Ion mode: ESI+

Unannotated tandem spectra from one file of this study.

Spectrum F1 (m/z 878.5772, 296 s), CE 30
strong (>20%) | 122.925 / 206.886 / 290.847 / 458.770 / 542.731
weak (<20%) | 197.900 / 209.200 / 209.210 / 374.807 / 631.858

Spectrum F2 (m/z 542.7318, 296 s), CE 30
strong (>20%) | 122.925 / 206.886 / 290.847

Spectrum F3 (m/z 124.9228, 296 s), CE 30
strong (>20%) | 57.070 / 64.001 / 110.036

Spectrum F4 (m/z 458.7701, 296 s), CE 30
strong (>20%) | 122.925 / 206.886 / 290.847

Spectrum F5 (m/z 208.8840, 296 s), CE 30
strong (>20%) | 122.925 / 124.923

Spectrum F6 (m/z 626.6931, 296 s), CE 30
strong (>20%) | 122.925 / 206.886 / 290.847
weak (<20%) | 374.808 / 458.770

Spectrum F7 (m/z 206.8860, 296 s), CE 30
strong (>20%) | 122.925

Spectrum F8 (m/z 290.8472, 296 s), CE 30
strong (>20%) | 122.925
weak (<20%) | 206.886

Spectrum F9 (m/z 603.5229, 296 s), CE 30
strong (>20%) | 603.522
weak (<20%) | 62.017 / 115.129 / 158.121 / 348.666 / 369.344

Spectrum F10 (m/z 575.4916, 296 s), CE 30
strong (>20%) | 575.491
weak (<20%) | 67.888 / 85.903 / 107.002 / 120.097 / 120.156 / 134.869 / 227.992 / 237.076 / 333.911 / 334.770 / 337.048 / 372.727 / 393.982 / 397.974 / 398.120 / 429.043

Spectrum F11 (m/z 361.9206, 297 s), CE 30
strong (>20%) | 193.998
weak (<20%) | 277.960 / 289.694 / 327.874

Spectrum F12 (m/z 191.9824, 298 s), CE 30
strong (>20%) | 74.958 / 126.865 / 174.149 / 191.982

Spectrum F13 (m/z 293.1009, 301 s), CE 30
strong (>20%) | 122.925 / 124.923 / 208.884 / 266.090 / 293.101
weak (<20%) | 68.968 / 99.930

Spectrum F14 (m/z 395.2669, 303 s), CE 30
strong (>20%) | 395.267
weak (<20%) | 334.189 / 364.148 / 377.352

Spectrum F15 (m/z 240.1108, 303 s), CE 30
strong (>20%) | 240.111
weak (<20%) | 89.060 / 100.998 / 128.096 / 139.988 / 179.980

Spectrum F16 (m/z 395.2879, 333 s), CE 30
strong (>20%) | 309.203 / 395.288
weak (<20%) | 68.938 / 89.984 / 122.042 / 197.201 / 209.204 / 232.786 / 269.167 / 301.051 / 339.087 / 377.352

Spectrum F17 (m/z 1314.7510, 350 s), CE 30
strong (>20%) | 226.951 / 362.926 / 430.914 / 770.852 / 838.838 / 906.825 / 974.814
weak (<20%) | 294.938 / 416.321 / 498.901 / 566.889 / 634.873 / 702.863 / 940.818 / 1008.803 / 1042.801 / 1110.782 / 1176.829

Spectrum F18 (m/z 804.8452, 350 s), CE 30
strong (>20%) | 158.964 / 226.951 / 362.926 / 430.914
weak (<20%) | 294.939 / 498.902 / 566.888 / 634.878 / 702.863 / 770.852

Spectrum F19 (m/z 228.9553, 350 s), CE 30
strong (>20%) | 90.977 / 92.981
weak (<20%) | 158.964 / 160.968

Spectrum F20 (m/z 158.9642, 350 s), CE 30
strong (>20%) | 90.977

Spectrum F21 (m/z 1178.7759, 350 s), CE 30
strong (>20%) | 226.952 / 362.926 / 430.914 / 702.864 / 770.852 / 838.839
weak (<20%) | 294.939 / 498.901 / 566.889 / 634.877 / 906.828 / 974.814

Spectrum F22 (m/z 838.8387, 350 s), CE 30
strong (>20%) | 90.977 / 158.964 / 226.951 / 430.914
weak (<20%) | 294.939 / 362.926 / 498.901 / 566.889 / 634.877

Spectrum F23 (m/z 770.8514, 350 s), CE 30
strong (>20%) | 90.977 / 158.964 / 226.952 / 362.926 / 430.914
weak (<20%) | 498.901 / 566.889

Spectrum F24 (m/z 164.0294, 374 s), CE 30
strong (>20%) | 62.982 / 120.003 / 164.029
weak (<20%) | 56.973

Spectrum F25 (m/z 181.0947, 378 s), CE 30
strong (>20%) | 181.095
weak (<20%) | 112.878 / 116.012 / 154.016

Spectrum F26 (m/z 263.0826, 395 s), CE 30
strong (>20%) | 160.967 / 263.083
weak (<20%) | 113.060 / 148.935

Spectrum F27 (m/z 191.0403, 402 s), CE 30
strong (>20%) | 191.040
weak (<20%) | 57.954 / 62.982 / 91.920 / 173.030

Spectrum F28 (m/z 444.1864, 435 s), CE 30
strong (>20%) | 144.993 / 247.108
weak (<20%) | 190.051 / 444.185

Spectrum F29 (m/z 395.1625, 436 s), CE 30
strong (>20%) | 177.061 / 220.067
weak (<20%) | 87.977 / 159.050 / 203.040

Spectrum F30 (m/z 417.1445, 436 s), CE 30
strong (>20%) | 177.061 / 220.067
weak (<20%) | 87.977 / 159.050 / 203.040 / 374.138 / 417.144

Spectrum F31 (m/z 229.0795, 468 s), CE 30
strong (>20%) | 229.079
weak (<20%) | 63.058 / 69.937 / 96.969 / 139.048 / 195.880

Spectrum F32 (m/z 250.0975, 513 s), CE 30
strong (>20%) | 230.071 / 232.087 / 250.097
weak (<20%) | 67.945 / 125.132 / 162.092 / 162.099 / 164.920 / 165.045 / 215.060 / 228.056 / 231.055 / 233.053 / 233.070 / 234.054 / 248.081

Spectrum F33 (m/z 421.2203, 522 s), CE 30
strong (>20%) | 247.108
weak (<20%) | 68.966 / 144.993 / 190.051

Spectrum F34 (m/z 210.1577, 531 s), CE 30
strong (>20%) | 179.043 / 210.158
weak (<20%) | 68.033 / 97.980 / 208.070

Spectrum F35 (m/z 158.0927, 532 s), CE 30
strong (>20%) | 58.066 / 70.066 / 72.045 / 102.092 / 112.087 / 116.071
weak (<20%) | 57.071 / 87.105 / 88.076 / 95.086 / 103.036 / 141.066

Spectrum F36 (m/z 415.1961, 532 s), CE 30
strong (>20%) | 247.108
weak (<20%) | 125.105 / 144.993 / 190.051 / 415.196

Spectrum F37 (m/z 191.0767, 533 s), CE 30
strong (>20%) | 191.076
weak (<20%) | 67.937 / 68.885 / 111.905 / 144.923

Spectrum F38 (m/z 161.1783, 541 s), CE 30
strong (>20%) | 72.081 / 73.085 / 127.131
weak (<20%) | 89.108 / 133.065

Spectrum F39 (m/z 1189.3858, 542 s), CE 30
strong (>20%) | 1189.386
weak (<20%) | 188.030 / 239.169 / 243.036 / 262.030 / 269.334 / 280.040 / 290.019 / 303.057 / 337.368 / 369.775 / 377.061 / 393.744 / 455.139 / 483.123 / 497.149 / 566.159 / 587.367 / 608.987 / 673.103 / 681.184 / 699.196 / 729.257 / 747.266 / 782.229 / 789.275 / 872.315 / 879.250 / 885.254 / 897.256 / 986.303

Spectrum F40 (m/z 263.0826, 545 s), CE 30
strong (>20%) | 160.967 / 263.082
weak (<20%) | 51.930 / 81.976 / 86.866 / 91.076 / 113.059 / 170.942 / 206.024 / 213.803 / 220.775
